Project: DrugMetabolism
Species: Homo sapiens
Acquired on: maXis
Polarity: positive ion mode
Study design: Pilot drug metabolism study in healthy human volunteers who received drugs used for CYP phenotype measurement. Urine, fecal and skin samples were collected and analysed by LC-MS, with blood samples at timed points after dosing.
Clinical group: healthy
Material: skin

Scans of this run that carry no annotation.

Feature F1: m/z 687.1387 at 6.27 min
peak_mz | relative abundance
87.036 | 4
99.074 | 8
101.089 | 3
108.083 | 4
115.067 | 6
117.088 | 14
137.101 | 4
157.120 | 4
175.129 | 8
176.154 | 4
195.146 | 7
231.154 | 4
233.172 | 14
247.830 | 5
248.166 | 3
252.154 | 3
283.264 | 4
291.717 | 3
320.751 | 3
328.183 | 4
330.177 | 3
349.260 | 4
351.219 | 3
465.342 | 3
468.309 | 3
505.350 | 4
506.347 | 3
531.329 | 5
554.373 | 4
603.465 | 4
678.788 | 3
680.452 | 3
684.475 | 5
685.380 | 4
685.436 | 20
687.133 | 100

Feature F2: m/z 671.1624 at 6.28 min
peak_mz | relative abundance
81.026 | 17
87.040 | 24
99.075 | 32
101.091 | 14
108.082 | 72
115.071 | 14
117.086 | 100
137.103 | 55
157.097 | 17
157.119 | 19
159.141 | 13
166.125 | 69
175.130 | 91
176.788 | 20
177.114 | 12
186.124 | 24
195.146 | 38
195.799 | 27
206.138 | 15
215.145 | 49
233.174 | 60
235.162 | 15
244.160 | 11
273.185 | 33
279.192 | 17
302.208 | 12
317.890 | 14
349.255 | 14
389.250 | 33
425.378 | 18
447.291 | 40
456.312 | 13
505.338 | 32
506.332 | 13
563.372 | 27
621.424 | 15

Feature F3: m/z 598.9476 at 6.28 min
peak_mz | relative abundance
81.025 | 36
111.113 | 10
115.106 | 90
117.086 | 60
159.134 | 15
173.151 | 100
174.142 | 18
175.134 | 25
185.132 | 69
206.137 | 13
209.015 | 12
213.071 | 11
214.149 | 39
231.192 | 24
233.173 | 16
243.173 | 32
272.209 | 30
272.706 | 18
289.231 | 14
301.215 | 10
311.223 | 14
365.142 | 12
369.268 | 13
371.226 | 11
372.246 | 11
385.226 | 11
395.360 | 15
409.348 | 16
414.373 | 15
427.299 | 19
487.326 | 15
496.363 | 15
543.398 | 14
558.008 | 16
596.461 | 15
597.418 | 11

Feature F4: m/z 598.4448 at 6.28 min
peak_mz | relative abundance
81.025 | 20
99.077 | 8
101.091 | 8
108.081 | 7
115.107 | 74
117.086 | 24
118.088 | 8
173.152 | 100
175.126 | 7
185.132 | 30
214.152 | 56
231.194 | 18
232.192 | 9
233.167 | 16
243.174 | 24
249.205 | 9
255.149 | 7
272.194 | 16
283.149 | 8
297.099 | 7
301.221 | 6
330.242 | 8
347.172 | 6
347.280 | 6
365.132 | 9
409.351 | 10
413.385 | 7
414.378 | 10
423.359 | 7
427.302 | 6
429.286 | 7
433.305 | 13
485.339 | 6
595.469 | 8
595.611 | 7
596.397 | 15

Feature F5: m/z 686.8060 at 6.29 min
peak_mz | relative abundance
87.038 | 9
108.077 | 6
115.069 | 9
117.087 | 24
137.104 | 16
141.872 | 5
175.131 | 10
186.121 | 8
195.145 | 6
215.141 | 7
233.174 | 13
244.159 | 7
247.831 | 4
267.171 | 4
283.266 | 5
290.182 | 4
291.218 | 8
328.681 | 6
337.105 | 5
378.452 | 5
380.746 | 4
405.410 | 4
407.291 | 4
408.385 | 4
425.312 | 7
445.285 | 4
467.325 | 5
525.396 | 5
629.206 | 4
657.435 | 4
662.510 | 4
671.389 | 5
679.471 | 4
683.427 | 5
683.512 | 8
686.797 | 100

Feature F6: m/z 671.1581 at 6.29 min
peak_mz | relative abundance
87.039 | 36
99.075 | 43
101.089 | 15
108.082 | 63
115.068 | 27
117.085 | 100
137.102 | 29
157.119 | 26
158.123 | 14
159.140 | 17
166.126 | 56
175.130 | 44
176.134 | 14
186.122 | 24
195.146 | 40
195.803 | 22
197.112 | 12
214.135 | 14
215.145 | 55
224.170 | 14
233.171 | 59
235.161 | 19
244.162 | 19
273.192 | 19
291.215 | 20
302.208 | 17
331.207 | 13
337.240 | 15
365.137 | 15
389.247 | 18
445.271 | 12
447.286 | 39
456.316 | 14
505.339 | 25
563.373 | 24
621.413 | 29

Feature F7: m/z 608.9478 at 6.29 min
peak_mz | relative abundance
81.022 | 23
115.079 | 26
115.106 | 23
116.121 | 34
157.118 | 28
169.122 | 24
170.112 | 22
171.100 | 26
214.163 | 30
225.041 | 30
226.280 | 25
233.172 | 22
243.175 | 28
244.168 | 28
261.112 | 27
273.202 | 34
279.227 | 31
313.274 | 34
337.098 | 68
367.263 | 23
369.237 | 24
405.256 | 30
412.348 | 24
423.371 | 100
425.379 | 47
431.353 | 23
513.267 | 25
557.498 | 29
582.124 | 23
589.482 | 53
590.568 | 22
603.895 | 34
605.440 | 52
606.432 | 28
606.550 | 24
607.399 | 40

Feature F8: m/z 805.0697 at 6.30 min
peak_mz | relative abundance
99.075 | 23
115.071 | 27
117.084 | 84
137.103 | 25
157.116 | 42
158.102 | 23
159.128 | 18
175.128 | 74
176.132 | 16
185.115 | 21
186.120 | 100
195.150 | 17
206.137 | 20
215.143 | 26
233.174 | 47
244.167 | 23
273.185 | 51
291.214 | 22
301.196 | 19
307.276 | 16
331.224 | 23
338.116 | 18
347.270 | 15
387.231 | 21
389.272 | 32
418.288 | 17
447.284 | 38
505.335 | 27
563.376 | 33
621.414 | 16
642.501 | 17
679.458 | 19
737.520 | 49
795.533 | 25
801.044 | 19
803.225 | 25

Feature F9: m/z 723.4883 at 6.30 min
peak_mz | relative abundance
99.074 | 9
101.087 | 3
108.079 | 10
115.069 | 6
117.085 | 17
137.103 | 6
157.117 | 6
166.129 | 5
173.110 | 3
175.132 | 22
233.176 | 12
291.216 | 4
327.080 | 3
365.124 | 3
368.268 | 5
383.137 | 8
425.306 | 3
439.203 | 15
495.269 | 20
496.274 | 10
551.332 | 26
552.333 | 16
553.325 | 5
607.392 | 62
608.395 | 22
609.395 | 4
663.454 | 100
664.457 | 43
665.456 | 11
685.436 | 28
686.439 | 11
721.535 | 6

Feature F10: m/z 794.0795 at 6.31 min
peak_mz | relative abundance
87.037 | 30
88.039 | 11
99.075 | 54
101.091 | 47
108.081 | 29
115.069 | 36
117.085 | 90
137.078 | 11
137.103 | 35
145.116 | 13
157.117 | 36
166.124 | 40
175.131 | 100
176.141 | 17
195.144 | 29
204.151 | 52
233.175 | 78
234.174 | 11
235.173 | 14
262.197 | 30
291.219 | 55
291.715 | 23
292.223 | 14
309.227 | 10
310.233 | 9
320.748 | 18
349.254 | 27
367.274 | 13
378.276 | 14
407.298 | 14
425.317 | 16
483.348 | 9
599.431 | 10
791.568 | 10
791.602 | 12
792.575 | 12

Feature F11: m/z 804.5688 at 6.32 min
peak_mz | relative abundance
81.024 | 49
99.073 | 32
101.091 | 23
115.071 | 27
117.086 | 58
157.120 | 23
175.130 | 90
176.132 | 26
186.119 | 93
206.138 | 66
214.131 | 45
215.145 | 100
233.174 | 51
244.164 | 79
273.179 | 41
281.183 | 20
291.222 | 41
302.200 | 39
302.713 | 58
303.206 | 19
331.228 | 57
387.237 | 28
389.255 | 43
389.767 | 24
418.290 | 23
447.295 | 59
448.303 | 22
503.321 | 23
505.331 | 49
561.364 | 24
563.380 | 48
619.401 | 29
621.413 | 48
679.460 | 44
737.500 | 35
738.507 | 20

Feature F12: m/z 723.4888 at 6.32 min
peak_mz | relative abundance
108.083 | 3
115.068 | 6
117.085 | 8
137.101 | 3
157.121 | 4
175.128 | 10
233.174 | 7
291.224 | 3
383.142 | 4
439.202 | 9
495.265 | 22
496.270 | 7
551.330 | 38
552.328 | 9
607.390 | 37
608.393 | 17
609.405 | 3
663.453 | 100
664.459 | 47
665.461 | 10
685.435 | 17
686.445 | 7

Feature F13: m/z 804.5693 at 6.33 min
peak_mz | relative abundance
81.025 | 46
99.076 | 41
101.090 | 38
115.072 | 20
117.086 | 82
157.095 | 20
157.118 | 28
175.130 | 100
185.115 | 20
186.121 | 60
204.158 | 18
214.134 | 17
215.143 | 80
224.167 | 16
233.173 | 28
243.159 | 18
244.164 | 85
272.177 | 30
273.185 | 74
291.215 | 23
302.202 | 47
331.203 | 16
331.231 | 16
331.730 | 18
360.251 | 27
371.240 | 16
389.248 | 49
447.297 | 35
448.291 | 18
503.323 | 15
505.338 | 48
563.372 | 27
621.410 | 29
677.440 | 20
679.457 | 41
795.545 | 38

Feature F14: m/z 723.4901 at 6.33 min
peak_mz | relative abundance
117.086 | 7
175.129 | 7
233.172 | 4
383.140 | 7
439.202 | 5
495.267 | 25
496.271 | 6
551.329 | 41
552.327 | 10
607.390 | 53
608.395 | 14
609.400 | 5
663.454 | 100
664.456 | 50
665.456 | 12
666.469 | 3
685.435 | 23
686.443 | 7

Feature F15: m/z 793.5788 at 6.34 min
peak_mz | relative abundance
87.037 | 10
99.074 | 19
101.090 | 15
108.080 | 38
115.069 | 22
116.074 | 6
117.086 | 73
137.102 | 32
145.117 | 8
157.118 | 18
159.137 | 10
166.125 | 29
173.113 | 14
175.130 | 68
176.133 | 10
195.143 | 11
204.152 | 42
224.163 | 6
233.173 | 100
234.177 | 10
251.182 | 6
262.194 | 29
283.261 | 6
291.217 | 37
291.721 | 8
300.218 | 6
309.230 | 8
320.238 | 18
321.241 | 9
349.255 | 20
367.273 | 13
407.302 | 7
425.310 | 14
465.360 | 6
483.354 | 6
541.393 | 6

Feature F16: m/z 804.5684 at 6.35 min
peak_mz | relative abundance
81.024 | 22
99.075 | 49
101.091 | 43
115.072 | 41
117.086 | 100
157.099 | 22
157.119 | 52
175.130 | 75
185.112 | 28
186.121 | 81
215.142 | 91
233.173 | 50
243.157 | 26
244.164 | 80
272.177 | 21
273.186 | 72
302.207 | 64
302.703 | 30
331.230 | 34
389.249 | 60
445.282 | 24
447.287 | 73
503.321 | 31
505.338 | 63
506.342 | 22
561.358 | 20
563.374 | 41
621.422 | 52
622.420 | 28
677.441 | 30
679.462 | 56
737.509 | 46
795.552 | 27
796.549 | 23
800.540 | 35
801.040 | 74

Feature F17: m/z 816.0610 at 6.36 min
peak_mz | relative abundance
117.084 | 2
151.096 | 1
152.083 | 1
157.117 | 2
175.129 | 2
186.121 | 1
215.143 | 2
233.180 | 1
244.167 | 1
273.190 | 2
331.209 | 1
337.112 | 1
360.252 | 2
389.253 | 1
391.256 | 1
438.285 | 2
438.788 | 2
447.295 | 1
467.306 | 1
563.383 | 1
603.409 | 1
664.448 | 1
679.475 | 2
680.467 | 2
690.794 | 1
736.236 | 1
737.493 | 1
738.505 | 1
812.629 | 1
813.028 | 1
813.079 | 4
813.597 | 4
813.647 | 3
814.089 | 3
814.554 | 20
816.060 | 100

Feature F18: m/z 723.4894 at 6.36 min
peak_mz | relative abundance
117.087 | 4
383.141 | 6
439.202 | 10
495.266 | 22
496.269 | 10
551.328 | 34
552.329 | 9
607.391 | 49
608.396 | 20
609.404 | 3
663.454 | 100
664.458 | 49
665.457 | 11
666.462 | 4
685.434 | 28
686.440 | 6

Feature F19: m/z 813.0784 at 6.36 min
peak_mz | relative abundance
108.077 | 15
117.087 | 25
145.117 | 21
154.107 | 15
159.953 | 16
175.130 | 23
233.176 | 17
244.164 | 20
291.216 | 16
409.274 | 17
447.284 | 26
448.287 | 18
467.330 | 15
476.344 | 18
496.338 | 18
505.325 | 23
563.380 | 28
595.469 | 15
603.406 | 15
620.395 | 17
622.438 | 19
663.468 | 26
679.471 | 25
719.492 | 17
738.520 | 17
795.540 | 21
804.565 | 17
805.069 | 18
809.503 | 19
809.558 | 15
810.587 | 17
811.565 | 19
813.084 | 100

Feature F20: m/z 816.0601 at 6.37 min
peak_mz | relative abundance
99.073 | 2
101.090 | 1
115.067 | 1
117.087 | 2
152.078 | 1
157.122 | 1
175.130 | 2
215.146 | 1
216.149 | 1
233.173 | 3
244.167 | 3
273.183 | 1
302.204 | 3
322.225 | 1
331.221 | 2
360.254 | 1
467.321 | 1
495.265 | 1
505.332 | 1
563.384 | 1
603.403 | 1
621.431 | 1
663.450 | 1
679.458 | 1
737.502 | 2
795.541 | 1
804.578 | 1
805.073 | 1
812.575 | 1
813.082 | 8
813.589 | 5
813.647 | 5
814.081 | 3
814.459 | 1
814.555 | 18
816.060 | 100

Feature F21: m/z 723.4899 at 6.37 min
peak_mz | relative abundance
117.087 | 4
175.129 | 4
233.174 | 4
383.139 | 5
439.203 | 6
495.267 | 18
496.268 | 5
551.329 | 26
552.334 | 9
607.391 | 44
608.395 | 17
609.404 | 3
663.454 | 100
664.458 | 40
665.458 | 10
685.434 | 20
686.439 | 6

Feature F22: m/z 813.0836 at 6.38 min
peak_mz | relative abundance
117.087 | 49
149.081 | 24
156.088 | 35
157.119 | 40
175.131 | 44
179.061 | 23
186.121 | 31
213.167 | 39
233.172 | 52
291.223 | 27
302.214 | 50
331.207 | 54
438.276 | 34
488.329 | 24
561.359 | 41
563.372 | 45
619.411 | 37
621.422 | 46
622.414 | 26
652.599 | 27
679.462 | 57
681.481 | 28
737.497 | 84
756.529 | 24
795.544 | 43
804.558 | 29
809.559 | 29
810.583 | 36
811.213 | 33
813.092 | 100

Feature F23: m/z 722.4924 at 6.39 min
peak_mz | relative abundance
108.082 | 3
117.085 | 4
383.139 | 6
439.199 | 8
440.201 | 3
495.264 | 20
496.269 | 5
551.331 | 26
552.331 | 13
607.391 | 39
608.393 | 17
609.401 | 4
663.454 | 100
664.459 | 48
665.464 | 9
685.436 | 20
686.439 | 5

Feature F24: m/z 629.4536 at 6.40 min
peak_mz | relative abundance
81.027 | 9
85.101 | 9
95.049 | 9
115.069 | 9
115.107 | 22
117.085 | 37
133.992 | 10
151.094 | 15
173.150 | 100
174.151 | 10
175.131 | 22
185.130 | 52
214.155 | 42
227.139 | 9
229.154 | 10
231.191 | 13
231.216 | 11
233.170 | 12
234.175 | 12
243.178 | 26
271.164 | 12
272.199 | 9
289.235 | 18
301.219 | 18
320.233 | 9
323.294 | 9
331.197 | 9
341.255 | 9
372.049 | 14
429.282 | 9
442.381 | 9
482.417 | 10
503.349 | 11
504.275 | 9
596.229 | 9
627.478 | 36

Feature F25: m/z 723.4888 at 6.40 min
peak_mz | relative abundance
117.087 | 5
383.138 | 8
439.202 | 12
495.266 | 20
496.267 | 7
551.328 | 33
552.332 | 10
607.390 | 51
608.393 | 17
609.399 | 4
663.452 | 100
664.456 | 48
665.458 | 10
685.436 | 24
686.440 | 4

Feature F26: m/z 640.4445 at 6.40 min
peak_mz | relative abundance
81.025 | 3
108.083 | 3
125.092 | 3
173.157 | 5
174.154 | 2
214.155 | 9
215.167 | 3
267.281 | 2
295.135 | 2
323.144 | 2
325.200 | 7
326.194 | 2
337.099 | 5
341.160 | 2
355.329 | 3
397.342 | 3
411.368 | 8
423.314 | 3
432.386 | 2
454.407 | 2
488.438 | 2
515.454 | 3
519.362 | 4
539.380 | 2
561.415 | 2
597.373 | 2
597.763 | 2
617.477 | 2
619.450 | 4
629.456 | 3
637.450 | 5
637.519 | 6
637.954 | 2
638.452 | 5
638.484 | 3
640.447 | 100

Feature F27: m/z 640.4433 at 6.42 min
peak_mz | relative abundance
81.022 | 4
115.071 | 2
115.104 | 3
117.088 | 2
145.003 | 2
161.129 | 2
190.121 | 2
207.164 | 2
214.156 | 2
231.180 | 2
243.176 | 4
257.152 | 2
269.248 | 2
272.206 | 2
311.295 | 2
325.195 | 9
337.102 | 3
338.109 | 6
343.202 | 2
366.321 | 2
409.755 | 2
411.357 | 4
426.348 | 2
511.229 | 2
591.323 | 2
597.428 | 2
605.536 | 2
608.381 | 2
630.444 | 2
634.228 | 2
637.493 | 5
637.532 | 6
637.967 | 11
638.468 | 6
638.542 | 2
640.445 | 100

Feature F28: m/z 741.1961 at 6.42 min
peak_mz | relative abundance
87.038 | 11
117.087 | 17
149.039 | 15
167.053 | 19
175.131 | 17
225.040 | 21
239.090 | 21
247.829 | 9
266.997 | 7
267.167 | 7
281.053 | 20
282.051 | 11
285.001 | 9
299.060 | 100
300.060 | 36
301.056 | 12
341.012 | 19
355.069 | 28
356.069 | 10
359.028 | 27
360.028 | 17
415.040 | 17
416.038 | 33
417.037 | 17
429.087 | 42
430.087 | 9
431.086 | 14
438.792 | 8
475.004 | 8
503.108 | 46
504.109 | 29
505.101 | 13
687.131 | 7
738.594 | 11
739.567 | 8
739.611 | 11

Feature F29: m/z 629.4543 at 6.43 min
peak_mz | relative abundance
81.025 | 27
101.088 | 22
115.072 | 12
115.107 | 90
116.112 | 10
117.086 | 29
137.103 | 6
173.150 | 92
175.133 | 25
182.097 | 8
184.878 | 7
185.132 | 48
186.139 | 7
191.163 | 7
214.153 | 100
231.196 | 36
233.178 | 25
243.176 | 64
272.194 | 18
289.234 | 17
301.705 | 7
330.241 | 11
330.736 | 7
348.270 | 10
369.260 | 13
371.237 | 8
372.247 | 7
387.266 | 16
427.306 | 8
429.286 | 11
487.325 | 10
561.396 | 7
563.752 | 9
617.426 | 7
627.445 | 13
627.488 | 15

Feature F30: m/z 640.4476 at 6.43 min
peak_mz | relative abundance
81.025 | 2
97.069 | 3
115.108 | 8
117.083 | 2
124.081 | 2
135.075 | 2
159.131 | 2
198.190 | 2
207.097 | 2
219.134 | 2
233.175 | 3
325.202 | 8
331.233 | 2
337.100 | 10
381.218 | 3
424.373 | 3
438.343 | 2
495.351 | 2
501.274 | 2
555.343 | 2
569.838 | 2
583.839 | 3
591.441 | 2
602.901 | 2
622.621 | 2
637.408 | 2
637.526 | 3
637.964 | 3
638.457 | 3
638.517 | 2
640.445 | 100

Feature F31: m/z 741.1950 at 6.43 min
peak_mz | relative abundance
99.074 | 32
115.073 | 14
117.084 | 43
147.062 | 11
149.038 | 26
157.119 | 14
167.051 | 12
175.128 | 17
221.082 | 26
225.042 | 29
233.169 | 29
239.095 | 33
281.051 | 40
282.047 | 13
295.103 | 18
299.060 | 100
300.061 | 35
301.057 | 23
355.074 | 20
359.030 | 32
360.033 | 18
402.959 | 13
414.988 | 12
415.039 | 30
416.020 | 12
417.028 | 16
429.089 | 70
430.089 | 19
431.086 | 24
433.291 | 28
503.107 | 50
504.107 | 31
505.102 | 25
737.582 | 18
738.597 | 15
739.575 | 13

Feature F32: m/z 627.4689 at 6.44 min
peak_mz | relative abundance
101.089 | 4
115.107 | 26
117.084 | 9
137.103 | 5
173.155 | 24
175.122 | 8
185.126 | 17
186.101 | 5
214.153 | 23
231.190 | 8
233.168 | 5
241.953 | 4
243.173 | 7
279.219 | 4
289.244 | 5
291.937 | 8
301.720 | 5
349.252 | 7
359.259 | 4
430.389 | 4
477.990 | 6
485.343 | 6
487.326 | 7
534.045 | 5
542.012 | 5
545.369 | 6
561.397 | 6
584.883 | 4
601.424 | 4
623.031 | 10
624.033 | 100
624.490 | 6
625.036 | 26
625.207 | 5
625.414 | 6
627.476 | 6

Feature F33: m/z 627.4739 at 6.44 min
peak_mz | relative abundance
81.026 | 4
115.106 | 18
117.085 | 10
173.150 | 26
175.132 | 7
185.129 | 7
214.154 | 18
231.191 | 4
232.201 | 7
235.162 | 4
243.173 | 5
272.204 | 9
289.226 | 3
292.186 | 3
305.109 | 3
311.225 | 4
369.266 | 5
371.253 | 4
429.279 | 5
447.318 | 3
487.316 | 4
488.335 | 3
539.028 | 3
541.013 | 4
542.000 | 4
543.397 | 3
544.380 | 3
545.373 | 3
606.629 | 4
623.037 | 5
624.034 | 100
625.035 | 11
625.420 | 8
625.452 | 7
627.478 | 4

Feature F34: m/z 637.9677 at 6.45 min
peak_mz | relative abundance
127.057 | 24
154.089 | 24
167.104 | 33
171.021 | 27
172.995 | 21
175.133 | 20
176.152 | 29
177.160 | 28
197.122 | 23
214.148 | 20
221.192 | 22
227.210 | 23
235.164 | 26
237.143 | 24
272.197 | 24
283.173 | 26
325.202 | 100
337.105 | 61
337.152 | 24
365.136 | 23
369.260 | 28
391.211 | 31
423.359 | 21
495.423 | 27
506.343 | 29
555.773 | 28
592.367 | 21
601.613 | 25
617.457 | 22
629.970 | 22
634.454 | 41
635.130 | 22
635.426 | 32
635.469 | 59
635.569 | 27
636.467 | 37

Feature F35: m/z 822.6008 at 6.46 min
peak_mz | relative abundance
87.036 | 12
99.076 | 52
108.077 | 17
115.069 | 38
117.086 | 100
139.107 | 12
149.090 | 11
157.121 | 20
158.126 | 15
159.133 | 15
173.117 | 31
175.127 | 39
195.144 | 28
227.202 | 13
231.160 | 16
233.172 | 93
234.173 | 25
251.183 | 14
262.191 | 26
273.205 | 13
291.213 | 84
309.220 | 13
320.240 | 29
337.102 | 23
347.251 | 14
349.260 | 37
367.267 | 14
407.306 | 12
425.310 | 16
481.377 | 12
541.396 | 14
587.336 | 13
599.431 | 15
715.511 | 12
820.099 | 16
820.627 | 12

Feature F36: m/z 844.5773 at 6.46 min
peak_mz | relative abundance
108.081 | 3
125.125 | 4
157.120 | 7
231.160 | 4
232.106 | 3
251.091 | 4
302.211 | 5
326.969 | 4
349.284 | 3
353.999 | 3
387.218 | 3
424.362 | 3
524.863 | 3
563.386 | 4
621.419 | 3
680.195 | 3
792.182 | 4
795.535 | 3
834.615 | 4
839.099 | 3
839.640 | 4
840.499 | 3
840.680 | 3
840.905 | 4
841.299 | 3
841.558 | 3
841.614 | 4
841.675 | 4
842.094 | 12
842.543 | 5
842.616 | 6
842.753 | 3
842.898 | 3
842.942 | 4
843.053 | 4
844.577 | 100

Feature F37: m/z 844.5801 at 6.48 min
peak_mz | relative abundance
157.114 | 3
159.135 | 2
175.130 | 2
233.168 | 2
273.186 | 3
311.227 | 2
337.093 | 3
365.133 | 3
371.239 | 2
389.260 | 3
395.003 | 2
414.147 | 2
418.715 | 2
456.148 | 2
504.313 | 2
505.337 | 5
560.919 | 3
613.384 | 2
623.506 | 2
644.006 | 2
679.469 | 2
707.392 | 2
714.620 | 3
737.492 | 3
738.189 | 2
756.516 | 2
803.560 | 2
840.713 | 2
841.111 | 5
841.590 | 4
841.664 | 2
841.915 | 6
842.096 | 3
842.245 | 3
842.592 | 12
844.579 | 100

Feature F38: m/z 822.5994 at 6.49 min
peak_mz | relative abundance
87.038 | 20
99.074 | 20
101.089 | 20
108.080 | 53
115.071 | 39
117.086 | 91
118.089 | 13
137.102 | 32
157.120 | 26
158.125 | 8
159.135 | 12
166.125 | 35
173.115 | 16
175.129 | 74
195.147 | 35
204.151 | 50
205.152 | 8
224.173 | 10
231.157 | 8
233.174 | 100
251.187 | 9
253.186 | 9
262.194 | 39
271.200 | 10
291.214 | 38
291.716 | 14
309.233 | 13
320.236 | 17
320.740 | 10
349.255 | 11
367.273 | 12
407.299 | 13
425.309 | 10
483.354 | 10
541.404 | 12
599.438 | 14

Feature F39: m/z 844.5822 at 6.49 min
peak_mz | relative abundance
81.021 | 1
99.073 | 2
117.084 | 2
131.071 | 1
137.102 | 2
157.099 | 2
186.120 | 1
195.144 | 1
214.139 | 1
302.213 | 2
313.197 | 1
365.093 | 1
366.139 | 2
406.737 | 1
429.278 | 1
447.289 | 2
505.343 | 1
569.416 | 1
621.427 | 2
623.066 | 1
679.461 | 2
688.532 | 1
698.983 | 2
715.501 | 1
718.798 | 2
738.501 | 1
761.395 | 2
833.584 | 2
840.654 | 2
841.629 | 3
841.684 | 3
841.920 | 4
842.108 | 7
842.550 | 2
842.605 | 10
844.580 | 100

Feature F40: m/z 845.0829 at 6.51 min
peak_mz | relative abundance
101.090 | 1
117.086 | 4
175.130 | 2
185.113 | 1
186.118 | 2
215.147 | 2
235.164 | 2
245.168 | 2
261.162 | 1
264.177 | 3
302.205 | 2
302.705 | 1
303.207 | 1
305.066 | 1
331.716 | 2
340.231 | 2
365.134 | 2
389.243 | 2
425.344 | 1
476.337 | 2
534.373 | 1
563.372 | 2
621.416 | 2
737.487 | 2
738.494 | 2
795.538 | 2
841.575 | 4
841.660 | 2
841.706 | 2
842.103 | 9
842.288 | 1
842.609 | 8
843.107 | 5
843.423 | 1
843.570 | 26
845.083 | 100
